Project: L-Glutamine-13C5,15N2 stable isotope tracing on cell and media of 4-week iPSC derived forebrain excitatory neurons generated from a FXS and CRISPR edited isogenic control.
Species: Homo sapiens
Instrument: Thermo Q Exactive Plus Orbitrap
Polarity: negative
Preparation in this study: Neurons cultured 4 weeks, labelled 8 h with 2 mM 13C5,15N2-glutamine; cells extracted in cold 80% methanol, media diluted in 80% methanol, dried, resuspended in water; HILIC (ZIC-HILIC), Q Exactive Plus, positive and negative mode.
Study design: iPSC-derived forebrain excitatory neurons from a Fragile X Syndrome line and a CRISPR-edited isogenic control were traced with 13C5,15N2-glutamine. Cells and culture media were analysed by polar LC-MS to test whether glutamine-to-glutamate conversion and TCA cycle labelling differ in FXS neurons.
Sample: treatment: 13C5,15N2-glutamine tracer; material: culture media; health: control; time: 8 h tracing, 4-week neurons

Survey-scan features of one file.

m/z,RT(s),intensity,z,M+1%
173.965,517,2.5e5,-,-
132.050,517,1.1e5,-,-
158.126,517,9.2e4,-,-
371.071,517,8.2e4,-,-
122.984,519,5.5e5,-,-
152.011,519,4.8e5,-,-
135.033,519,3.8e5,-,-
91.049,519,2.9e5,-,-
174.024,519,1.8e5,-,-
174.059,519,1.1e5,-,-
123.901,519,1.0e5,-,-
115.016,519,1.0e5,-,-
159.029,520,1.5e5,-,-
196.022,520,7.8e4,-,-
116.071,522,6.6e5,-,-
80.964,522,3.4e5,-,-
280.036,522,2.1e5,1,4
161.058,522,7.2e4,-,-
135.033,523,6.6e5,-,-
89.036,523,3.5e5,-,-
90.046,523,1.8e5,-,-
135.039,524,6.9e5,-,-
131.035,524,4.1e5,1,8
213.089,524,1.4e5,-,-
198.078,524,1.3e5,-,-
90.039,524,1.2e5,-,-
184.062,524,1.1e5,-,-
119.016,524,1.0e5,-,-
255.100,524,8.3e4,-,-
210.078,524,7.7e4,-,-
174.067,524,7.5e4,-,-
91.043,524,7.1e4,-,-
150.039,526,2.2e5,-,-
92.046,526,1.3e5,-,-
149.036,527,2.0e5,-,-
194.012,529,6.4e5,1,6
80.964,529,3.2e5,-,-
131.035,530,1.7e5,-,-
103.998,530,9.6e4,-,-
160.081,530,7.5e4,-,-
334.126,530,3.4e5,1,14
154.061,532,3.3e5,-,-
248.984,532,8.4e4,-,-
74.992,533,1.2e5,-,-
99.007,535,1.5e5,-,-
177.040,535,8.4e4,-,-
341.005,535,7.5e4,-,-
150.039,536,5.0e5,1,10
487.101,536,9.8e4,1,25
251.004,536,9.8e4,-,-
154.946,536,7.9e4,-,-
429.059,536,7.6e4,1,14
87.007,537,7.5e5,-,-
111.008,537,2.2e5,-,-
232.010,537,2.1e5,-,-
190.017,537,7.1e4,-,-
117.018,539,6.9e5,-,-
148.032,539,5.8e5,-,-
121.032,539,2.0e5,-,-
118.022,539,1.8e5,-,-
119.025,539,1.7e5,-,-
192.017,539,1.3e5,-,-
606.076,539,5.6e5,-,-
611.079,540,3.5e5,1,44
303.032,540,9.9e4,2,52
361.018,541,3.1e5,1,13
338.989,542,4.4e5,1,8
147.020,542,2.9e5,-,-
324.946,542,2.0e5,1,10
379.029,542,1.2e5,-,-
192.022,542,1.0e5,-,-
228.957,542,7.1e4,-,-
246.968,543,4.0e5,-,-
613.141,543,2.3e5,1,53
209.030,543,2.2e5,-,-
209.069,543,1.1e5,-,-
258.039,543,1.1e5,1,3
131.035,545,2.2e5,-,-
136.051,545,2.0e5,-,-
203.069,545,1.8e5,-,-
273.039,545,9.7e4,1,5
136.990,545,8.4e4,-,-
80.964,546,3.7e5,-,-
74.992,546,1.2e5,-,-
147.020,548,4.2e5,-,-
102.027,548,4.0e5,-,-
172.957,548,2.8e5,-,-
233.078,548,9.4e4,-,-
161.993,548,8.9e4,-,-
148.023,549,7.6e5,1,8
146.017,549,7.5e5,-,-
105.037,549,7.1e5,-,-
104.033,549,3.4e5,-,-
103.030,549,2.5e5,-,-
160.024,549,9.2e4,-,-
303.013,549,1.8e5,1,3
135.020,551,4.8e5,-,-
217.989,551,1.3e5,-,-
295.967,551,9.0e4,-,-
168.993,552,7.5e5,-,-
